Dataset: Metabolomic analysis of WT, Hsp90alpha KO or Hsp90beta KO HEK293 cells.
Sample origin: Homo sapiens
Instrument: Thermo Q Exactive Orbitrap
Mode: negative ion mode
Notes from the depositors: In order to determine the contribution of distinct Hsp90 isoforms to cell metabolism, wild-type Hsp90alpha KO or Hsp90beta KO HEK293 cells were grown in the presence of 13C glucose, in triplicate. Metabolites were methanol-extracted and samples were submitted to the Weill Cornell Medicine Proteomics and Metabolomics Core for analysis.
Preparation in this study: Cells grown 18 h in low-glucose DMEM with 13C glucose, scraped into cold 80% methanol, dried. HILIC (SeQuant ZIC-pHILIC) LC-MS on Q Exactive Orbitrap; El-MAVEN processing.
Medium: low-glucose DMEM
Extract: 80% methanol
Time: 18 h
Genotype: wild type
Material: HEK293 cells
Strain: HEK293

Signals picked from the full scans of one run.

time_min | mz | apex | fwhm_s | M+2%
8.71 | 202.048 | 9.1e4 | 21 | -
8.71 | 71.014 | 9.1e4 | 22 | -
8.71 | 391.155 | 7.7e4 | 15 | -
8.71 | 443.131 | 6.3e4 | 12 | -
8.71 | 223.050 | 6.0e4 | 13 | -
8.71 | 441.081 | 5.8e4 | 12 | -
8.71 | 278.035 | 5.7e4 | 24 | -
8.71 | 276.054 | 5.2e4 | 17 | -
8.71 | 70.030 | 5.0e4 | 14 | -
8.71 | 119.039 | 4.9e4 | 23 | -
8.71 | 216.043 | 4.9e4 | 12 | -
8.71 | 300.025 | 4.9e4 | 23 | -
8.71 | 149.045 | 3.9e4 | 15 | -
8.71 | 146.055 | 3.5e4 | 9 | -
8.71 | 546.140 | 3.4e4 | 9 | -
8.71 | 227.522 | 2.9e4 | 5 | -
8.73 | 338.056 | 3.3e5 | 20 | -
8.73 | 203.067 | 2.6e5 | 15 | -
8.73 | 332.129 | 1.5e5 | 16 | -
8.73 | 420.059 | 1.3e5 | 22 | -
8.73 | 552.157 | 7.8e4 | 14 | -
8.73 | 180.054 | 4.5e4 | 7 | -
8.73 | 391.067 | 3.9e4 | 12 | -
8.73 | 209.041 | 3.6e4 | 9 | -
8.73 | 362.144 | 3.4e4 | 6 | -
8.73 | 192.041 | 3.2e4 | 48 | -
8.73 | 156.041 | 3.1e4 | 15 | -
8.73 | 234.976 | 3.0e4 | 43 | -
8.75 | 322.078 | 1.7e5 | 19 | -
8.75 | 149.056 | 1.3e5 | 12 | -
8.75 | 425.088 | 1.1e5 | 10 | -
8.75 | 147.043 | 1.1e5 | 12 | -
8.75 | 327.113 | 1.0e5 | 16 | -
8.75 | 278.043 | 8.7e4 | 21 | -
8.75 | 126.905 | 8.1e4 | 111 | -
8.75 | 248.054 | 7.7e4 | 20 | -
8.75 | 84.045 | 4.8e4 | 20 | -
8.75 | 409.110 | 4.8e4 | 10 | -
8.75 | 266.005 | 4.4e4 | 15 | -
8.75 | 507.091 | 4.2e4 | 14 | -
8.75 | 153.056 | 4.2e4 | 49 | -
8.75 | 500.126 | 4.1e4 | 10 | -
8.75 | 246.057 | 3.4e4 | 11 | -
8.75 | 111.045 | 3.3e4 | 6 | -
8.75 | 120.829 | 3.3e4 | 5 | -
8.75 | 530.163 | 3.1e4 | 6 | -
8.75 | 245.971 | 3.0e4 | 7 | -
8.77 | 74.025 | 3.9e5 | 9 | -
8.77 | 204.004 | 3.4e5 | 15 | -
8.77 | 293.099 | 3.0e5 | 10 | -
8.77 | 144.030 | 1.9e5 | 39 | -
8.77 | 171.078 | 1.3e5 | 40 | -
8.77 | 431.105 | 1.3e5 | 14 | -
8.77 | 206.001 | 1.0e5 | 16 | -
8.77 | 128.010 | 9.8e4 | 106 | -
8.77 | 284.052 | 9.2e4 | 25 | -
8.77 | 392.168 | 9.1e4 | 12 | -
8.77 | 124.991 | 6.9e4 | 21 | -
8.77 | 256.094 | 5.8e4 | 10 | -
8.77 | 518.136 | 5.2e4 | 10 | -
8.77 | 130.061 | 4.8e4 | 69 | -
8.77 | 258.052 | 3.4e4 | 71 | -
8.77 | 126.936 | 3.3e4 | 7 | -
8.77 | 149.061 | 3.2e4 | 65 | -
8.77 | 173.045 | 2.9e4 | 66 | -
8.79 | 304.035 | 2.0e5 | 17 | -
8.79 | 146.041 | 1.6e5 | 12 | -
8.79 | 104.035 | 9.8e4 | 21 | -
8.79 | 288.058 | 8.0e4 | 12 | -
8.79 | 426.076 | 3.8e4 | 27 | -
8.79 | 370.060 | 3.8e4 | 13 | -
8.79 | 365.075 | 3.1e4 | 6 | -
8.79 | 244.985 | 3.0e4 | 52 | -
8.79 | 183.066 | 2.9e4 | 29 | -
8.81 | 344.073 | 2.4e5 | 27 | -
8.81 | 404.081 | 5.1e4 | 21 | -
8.81 | 128.040 | 3.9e4 | 9 | -
8.81 | 292.042 | 3.6e4 | 10 | -
8.81 | 244.023 | 3.5e4 | 14 | -
8.81 | 176.035 | 3.2e4 | 62 | -
8.83 | 156.912 | 2.1e5 | 5 | -
8.83 | 310.052 | 9.7e4 | 16 | -
8.83 | 418.183 | 6.3e4 | 37 | -
8.83 | 250.031 | 6.1e4 | 14 | -
8.83 | 130.014 | 3.7e4 | 95 | -
8.85 | 168.027 | 8.0e4 | 16 | -
8.85 | 386.038 | 7.7e4 | 15 | -
8.85 | 374.992 | 5.6e4 | 33 | -
8.85 | 220.996 | 5.4e4 | 59 | -
8.85 | 187.010 | 4.9e4 | 44 | -
8.85 | 320.028 | 4.8e4 | 29 | -
8.85 | 258.080 | 4.1e4 | 15 | -
8.87 | 127.001 | 2.7e5 | 89 | -
8.87 | 366.055 | 4.5e4 | 25 | -
8.87 | 304.090 | 4.1e4 | 11 | -
8.87 | 132.067 | 3.7e4 | 18 | -
8.87 | 502.062 | 3.7e4 | 16 | -
8.90 | 142.020 | 2.3e5 | 293 | -
8.90 | 189.040 | 1.0e5 | 15 | -
8.90 | 236.992 | 3.3e4 | 32 | -
8.92 | 119.039 | 4.7e4 | 23 | -
8.92 | 215.067 | 4.3e4 | 11 | -
8.94 | 174.992 | 2.6e5 | 41 | -
8.94 | 168.078 | 1.2e5 | 14 | -
8.94 | 359.015 | 6.2e4 | 27 | -
8.96 | 233.078 | 7.5e4 | 10 | -
8.96 | 365.032 | 7.4e4 | 37 | -
8.96 | 256.996 | 5.9e4 | 34 | -
8.96 | 334.145 | 5.7e4 | 13 | -
8.96 | 201.088 | 4.5e4 | 13 | -
8.96 | 334.088 | 3.4e4 | 13 | -
8.96 | 98.967 | 3.1e4 | 35 | -
8.96 | 150.023 | 3.0e4 | 10 | -
8.98 | 132.982 | 6.0e4 | 36 | -
8.98 | 313.114 | 5.5e4 | 17 | -
8.98 | 284.990 | 3.1e4 | 23 | -
9.00 | 173.093 | 2.3e5 | 14 | -
9.00 | 283.029 | 2.0e5 | 40 | -
9.00 | 214.996 | 7.3e4 | 14 | -
9.00 | 300.009 | 4.6e4 | 29 | -
9.00 | 360.093 | 4.0e4 | 10 | -
9.00 | 140.010 | 4.0e4 | 67 | -
9.00 | 158.034 | 3.2e4 | 12 | -
9.00 | 224.023 | 3.1e4 | 35 | -
9.02 | 239.040 | 2.9e5 | 14 | -
9.02 | 102.056 | 2.4e5 | 24 | -
9.02 | 186.113 | 2.0e5 | 19 | -
9.02 | 114.031 | 6.3e4 | 17 | -
9.02 | 253.093 | 5.5e4 | 15 | -
9.02 | 255.096 | 4.2e4 | 12 | -
9.02 | 397.029 | 3.7e4 | 13 | -
9.02 | 141.023 | 3.6e4 | 22 | -
9.02 | 279.098 | 3.5e4 | 22 | -
9.02 | 345.015 | 2.9e4 | 29 | -
9.04 | 155.046 | 3.1e5 | 23 | -
9.04 | 225.066 | 1.5e5 | 15 | -
9.04 | 328.125 | 1.1e5 | 17 | -
9.04 | 145.062 | 1.1e5 | 13 | -
9.04 | 321.043 | 1.1e5 | 14 | -
9.04 | 250.088 | 8.7e4 | 14 | -
9.04 | 252.085 | 4.9e4 | 19 | -
9.04 | 376.118 | 4.6e4 | 13 | -
9.04 | 222.065 | 4.3e4 | 10 | -
9.04 | 310.114 | 4.2e4 | 19 | -
9.04 | 315.026 | 3.8e4 | 12 | -
9.04 | 97.004 | 3.3e4 | 10 | -
9.04 | 216.992 | 3.1e4 | 13 | -
9.07 | 192.034 | 1.7e5 | 26 | -
9.07 | 186.089 | 1.0e5 | 15 | -
9.07 | 119.030 | 5.9e4 | 28 | -
9.07 | 181.063 | 5.5e4 | 18 | -
9.07 | 141.011 | 5.3e4 | 62 | -
9.07 | 176.981 | 5.0e4 | 40 | -
9.07 | 274.037 | 4.7e4 | 21 | -
9.07 | 387.026 | 4.6e4 | 31 | -
9.07 | 242.014 | 3.7e4 | 14 | -
9.07 | 135.031 | 3.3e4 | 41 | -
9.07 | 362.146 | 3.2e4 | 14 | -
9.07 | 447.035 | 3.2e4 | 31 | -
9.07 | 138.014 | 3.2e4 | 34 | -
9.07 | 284.030 | 3.1e4 | 38 | -
9.07 | 329.116 | 2.9e4 | 9 | -
9.09 | 305.023 | 1.3e5 | 38 | -
9.09 | 173.057 | 1.1e5 | 15 | -
9.09 | 263.013 | 6.9e4 | 38 | -
9.09 | 247.113 | 6.2e4 | 14 | -
9.09 | 219.978 | 6.1e4 | 38 | -
9.09 | 352.105 | 4.9e4 | 37 | -
9.09 | 246.110 | 4.9e4 | 14 | -
9.09 | 346.044 | 3.1e4 | 21 | -
9.11 | 195.044 | 2.7e5 | 22 | -
9.11 | 277.047 | 6.3e4 | 22 | -
9.11 | 194.956 | 5.0e4 | 41 | -
9.11 | 377.123 | 4.7e4 | 14 | -
9.11 | 163.061 | 4.0e4 | 17 | -
9.11 | 227.077 | 3.3e4 | 15 | -
9.13 | 157.025 | 3.9e5 | 15 | 6
9.13 | 192.958 | 1.2e5 | 42 | -
9.13 | 143.991 | 1.2e5 | 37 | -
9.13 | 345.077 | 4.1e4 | 15 | -
9.15 | 241.093 | 3.0e5 | 17 | -
9.15 | 323.096 | 8.9e4 | 18 | -
9.15 | 339.105 | 5.7e4 | 12 | -
9.15 | 463.012 | 5.1e4 | 36 | -
9.15 | 338.998 | 3.8e4 | 35 | -
9.15 | 323.083 | 3.4e4 | 19 | -
9.15 | 374.113 | 3.3e4 | 13 | -
9.17 | 405.097 | 5.1e4 | 14 | -
9.19 | 388.131 | 3.1e5 | 15 | -
9.19 | 465.118 | 2.2e5 | 15 | -
9.19 | 99.006 | 2.0e5 | 40 | -
9.19 | 381.009 | 1.4e5 | 37 | -
9.19 | 244.113 | 1.0e5 | 41 | -
9.19 | 386.125 | 1.0e5 | 14 | -
9.19 | 547.122 | 6.5e4 | 13 | -
9.19 | 441.073 | 6.3e4 | 14 | -
9.19 | 274.962 | 6.3e4 | 36 | -
9.19 | 205.083 | 6.0e4 | 12 | -
9.19 | 446.110 | 4.7e4 | 10 | -
9.19 | 470.134 | 4.3e4 | 17 | -
9.19 | 280.979 | 3.0e4 | 32 | -
9.22 | 181.010 | 1.2e5 | 38 | -
9.22 | 419.091 | 5.4e4 | 14 | -
9.22 | 143.021 | 5.3e4 | 101 | -
9.22 | 209.004 | 3.0e4 | 32 | -
9.24 | 246.981 | 8.8e4 | 36 | -
9.26 | 238.093 | 4.3e4 | 41 | -
9.26 | 356.965 | 4.0e4 | 32 | -
9.28 | 175.072 | 1.8e5 | 14 | -
9.28 | 346.118 | 1.6e5 | 12 | -
9.28 | 134.895 | 6.5e4 | 31 | -
9.28 | 369.099 | 6.3e4 | 18 | -
9.28 | 206.067 | 5.1e4 | 13 | -
9.28 | 89.027 | 4.3e4 | 31 | -
9.28 | 248.021 | 3.1e4 | 8 | -
9.28 | 128.018 | 3.1e4 | 42 | -
9.30 | 119.039 | 4.7e4 | 22 | -
9.30 | 204.031 | 4.2e4 | 14 | -
9.32 | 322.028 | 1.2e5 | 13 | -
9.32 | 152.996 | 1.1e5 | 15 | -
9.32 | 306.050 | 5.9e4 | 14 | -
9.32 | 223.994 | 5.2e4 | 12 | -
9.32 | 268.024 | 3.9e4 | 10 | -
9.32 | 304.000 | 3.8e4 | 12 | -
9.32 | 186.021 | 3.6e4 | 14 | -
9.32 | 486.034 | 3.0e4 | 12 | -
9.34 | 328.045 | 1.7e5 | 12 | -
9.34 | 249.016 | 8.3e4 | 13 | -
9.34 | 404.031 | 7.4e4 | 13 | -
9.34 | 410.048 | 4.8e4 | 13 | -
9.34 | 204.971 | 4.4e4 | 40 | -
9.34 | 388.053 | 4.3e4 | 12 | -
9.34 | 283.997 | 3.4e4 | 9 | -
9.37 | 221.997 | 1.6e5 | 13 | -
9.37 | 351.067 | 5.8e4 | 9 | -
9.37 | 117.929 | 5.6e4 | 37 | -
9.37 | 262.016 | 3.7e4 | 11 | -
9.39 | 116.973 | 2.8e5 | 36 | -
9.39 | 118.970 | 8.9e4 | 33 | -
9.39 | 178.973 | 8.7e4 | 32 | -
9.39 | 232.094 | 7.4e4 | 18 | -
9.39 | 252.066 | 7.3e4 | 13 | -
9.39 | 156.027 | 5.3e4 | 11 | -
9.39 | 130.042 | 5.2e4 | 11 | -
9.39 | 194.906 | 4.9e4 | 22 | -
9.39 | 119.947 | 4.4e4 | 51 | -
9.39 | 275.054 | 3.3e4 | 10 | -
9.41 | 344.102 | 1.6e5 | 17 | -
9.41 | 327.100 | 1.4e5 | 14 | -
9.41 | 267.079 | 1.1e5 | 11 | -
9.41 | 321.080 | 6.9e4 | 11 | -
9.41 | 198.975 | 6.6e4 | 28 | -
9.41 | 261.059 | 4.1e4 | 10 | -
9.41 | 205.051 | 3.5e4 | 9 | -
9.41 | 141.023 | 3.3e4 | 10 | -
9.41 | 100.040 | 3.0e4 | 43 | -
9.43 | 220.050 | 2.3e5 | 15 | -
9.43 | 216.036 | 1.1e5 | 15 | -
9.43 | 143.024 | 9.7e4 | 11 | -
9.43 | 259.130 | 7.4e4 | 24 | -
9.43 | 222.046 | 6.4e4 | 10 | -
9.43 | 283.053 | 6.0e4 | 13 | -
9.43 | 119.039 | 4.3e4 | 25 | -
9.43 | 409.104 | 4.1e4 | 8 | -
9.43 | 348.140 | 3.7e4 | 14 | -
9.45 | 242.052 | 2.6e5 | 15 | -
9.45 | 371.160 | 3.8e4 | 10 | -
9.45 | 247.068 | 3.7e4 | 15 | -
9.45 | 170.997 | 3.2e4 | 30 | -
9.45 | 94.981 | 2.9e4 | 42 | -
9.45 | 165.056 | 2.9e4 | 12 | -
9.47 | 74.024 | 2.0e5 | 20 | -
9.47 | 376.071 | 6.4e4 | 7 | -
9.47 | 316.050 | 3.9e4 | 6 | -
9.47 | 194.989 | 2.9e4 | 59 | -
9.49 | 294.068 | 2.4e5 | 7 | -
9.49 | 317.090 | 1.4e5 | 9 | -
9.49 | 71.014 | 1.0e5 | 40 | -
9.49 | 234.047 | 8.0e4 | 10 | -
9.49 | 370.054 | 7.8e4 | 9 | -
9.49 | 250.021 | 7.4e4 | 29 | -
9.49 | 398.120 | 3.9e4 | 7 | -
9.49 | 240.081 | 3.3e4 | 24 | -
9.51 | 184.073 | 2.3e5 | 40 | -
9.51 | 215.040 | 2.3e5 | 13 | -
9.51 | 288.051 | 2.2e5 | 11 | -
9.51 | 152.044 | 1.8e5 | 13 | -
9.51 | 190.018 | 1.6e5 | 12 | -
9.51 | 365.116 | 1.5e5 | 9 | -
9.51 | 211.040 | 1.3e5 | 12 | -
9.51 | 341.072 | 8.2e4 | 20 | -
9.51 | 292.072 | 8.0e4 | 13 | -
9.51 | 272.074 | 6.7e4 | 13 | -
9.51 | 198.050 | 5.0e4 | 7 | -
9.51 | 305.096 | 4.8e4 | 7 | -
9.51 | 441.103 | 3.9e4 | 7 | -
9.51 | 148.052 | 3.1e4 | 19 | -
9.53 | 211.084 | 2.4e5 | 12 | -
9.53 | 245.043 | 1.3e5 | 11 | -
9.53 | 359.099 | 1.3e5 | 13 | -
9.53 | 408.162 | 1.2e5 | 12 | -
9.53 | 228.039 | 8.1e4 | 25 | -
9.53 | 540.216 | 5.3e4 | 10 | -
9.53 | 379.146 | 5.3e4 | 17 | -
9.53 | 314.119 | 5.0e4 | 14 | -
9.53 | 98.967 | 2.8e4 | 11 | -
9.55 | 436.165 | 3.1e5 | 16 | -
9.55 | 226.058 | 1.2e5 | 11 | -
9.55 | 283.103 | 1.2e5 | 10 | -
9.55 | 315.131 | 6.4e4 | 10 | -
9.55 | 343.122 | 5.5e4 | 13 | -
9.55 | 130.056 | 5.4e4 | 14 | -
9.55 | 373.125 | 5.3e4 | 13 | -
9.55 | 119.039 | 5.3e4 | 16 | -
9.55 | 583.201 | 5.1e4 | 10 | -
9.55 | 89.027 | 4.7e4 | 13 | -
9.55 | 217.119 | 4.0e4 | 10 | -
9.55 | 390.175 | 3.6e4 | 7 | -
9.55 | 225.054 | 3.5e4 | 10 | -
9.55 | 145.999 | 3.1e4 | 9 | -
9.57 | 387.165 | 3.7e5 | 12 | -
9.57 | 310.115 | 3.6e5 | 10 | -
9.57 | 105.019 | 3.6e5 | 51 | -
9.57 | 242.080 | 1.7e5 | 16 | -
9.57 | 430.148 | 1.2e5 | 12 | -
9.57 | 203.104 | 7.1e4 | 11 | -
9.57 | 567.238 | 6.2e4 | 12 | -
9.57 | 589.220 | 5.9e4 | 7 | -
9.57 | 428.215 | 5.5e4 | 15 | -
9.57 | 108.029 | 5.0e4 | 15 | -
9.57 | 698.313 | 4.7e4 | 8 | -
9.57 | 149.994 | 4.3e4 | 52 | -
9.57 | 319.091 | 4.1e4 | 7 | -
9.57 | 312.141 | 3.9e4 | 9 | -
9.57 | 125.044 | 3.6e4 | 29 | -
9.59 | 187.098 | 1.4e5 | 30 | -
9.59 | 414.183 | 6.1e4 | 12 | -
9.59 | 649.309 | 5.2e4 | 8 | -
9.59 | 319.127 | 5.1e4 | 12 | -
9.59 | 284.110 | 4.7e4 | 12 | -
9.59 | 139.985 | 3.8e4 | 12 | -
9.59 | 172.142 | 3.3e4 | 60 | -
9.59 | 177.031 | 3.2e4 | 59 | -
9.59 | 692.295 | 3.1e4 | 6 | -
9.61 | 545.253 | 1.7e5 | 14 | -
9.61 | 315.142 | 1.2e5 | 20 | -
9.61 | 220.082 | 6.1e4 | 18 | -
9.61 | 189.088 | 5.4e4 | 8 | -
9.61 | 302.101 | 3.8e4 | 12 | -
9.63 | 654.346 | 3.1e5 | 12 | -
9.63 | 166.039 | 3.1e5 | 22 | -
9.63 | 299.087 | 1.1e5 | 16 | -
9.63 | 690.325 | 9.1e4 | 14 | -
9.63 | 916.498 | 7.4e4 | 10 | -
9.63 | 182.021 | 3.7e4 | 72 | -
9.63 | 262.129 | 3.4e4 | 10 | -
9.63 | 140.024 | 3.2e4 | 47 | -
9.63 | 227.104 | 3.0e4 | 45 | -
9.63 | 119.025 | 2.9e4 | 63 | -
9.65 | 785.423 | 2.3e5 | 11 | -
9.65 | 131.059 | 2.1e5 | 13 | -
9.65 | 676.331 | 1.4e5 | 13 | -
9.65 | 414.170 | 6.2e4 | 11 | -
9.65 | 807.405 | 5.8e4 | 13 | -
9.65 | 213.026 | 5.2e4 | 41 | -
9.65 | 167.035 | 4.3e4 | 46 | -
9.65 | 581.232 | 3.7e4 | 13 | -
9.65 | 222.098 | 3.3e4 | 16 | -
9.67 | 523.270 | 1.9e5 | 12 | -
9.67 | 299.105 | 6.3e4 | 20 | -
9.67 | 182.046 | 3.8e4 | 117 | -
9.67 | 437.168 | 3.7e4 | 13 | -
9.69 | 112.052 | 3.1e5 | 19 | -
9.69 | 130.057 | 1.2e5 | 12 | -
9.69 | 158.127 | 6.1e4 | 110 | -
9.69 | 231.006 | 5.0e4 | 54 | -
9.69 | 253.217 | 3.9e4 | 22 | -
9.69 | 284.097 | 3.3e4 | 6 | -
9.69 | 269.249 | 3.2e4 | 6 | -
9.69 | 239.140 | 2.9e4 | 12 | -
9.71 | 118.045 | 2.9e5 | 14 | -
9.71 | 317.129 | 1.4e5 | 13 | -
9.71 | 168.036 | 1.1e5 | 19 | -
9.71 | 418.137 | 7.9e4 | 7 | -
9.71 | 559.249 | 6.4e4 | 17 | -
9.71 | 328.125 | 5.6e4 | 11 | -
9.71 | 311.109 | 5.5e4 | 12 | -
9.71 | 169.098 | 4.7e4 | 82 | -
9.71 | 189.031 | 3.9e4 | 75 | -
9.71 | 208.036 | 3.6e4 | 114 | -
9.71 | 155.108 | 3.3e4 | 51 | -
9.73 | 297.108 | 1.9e5 | 20 | -
9.73 | 190.072 | 1.7e5 | 26 | 24
9.73 | 300.130 | 1.6e5 | 17 | -
9.73 | 664.315 | 7.3e4 | 10 | -
9.73 | 402.159 | 6.8e4 | 8 | -
9.73 | 130.042 | 6.6e4 | 31 | -
9.73 | 347.088 | 6.1e4 | 11 | -
9.73 | 149.036 | 3.1e4 | 25 | -
9.75 | 154.055 | 1.6e5 | 8 | -
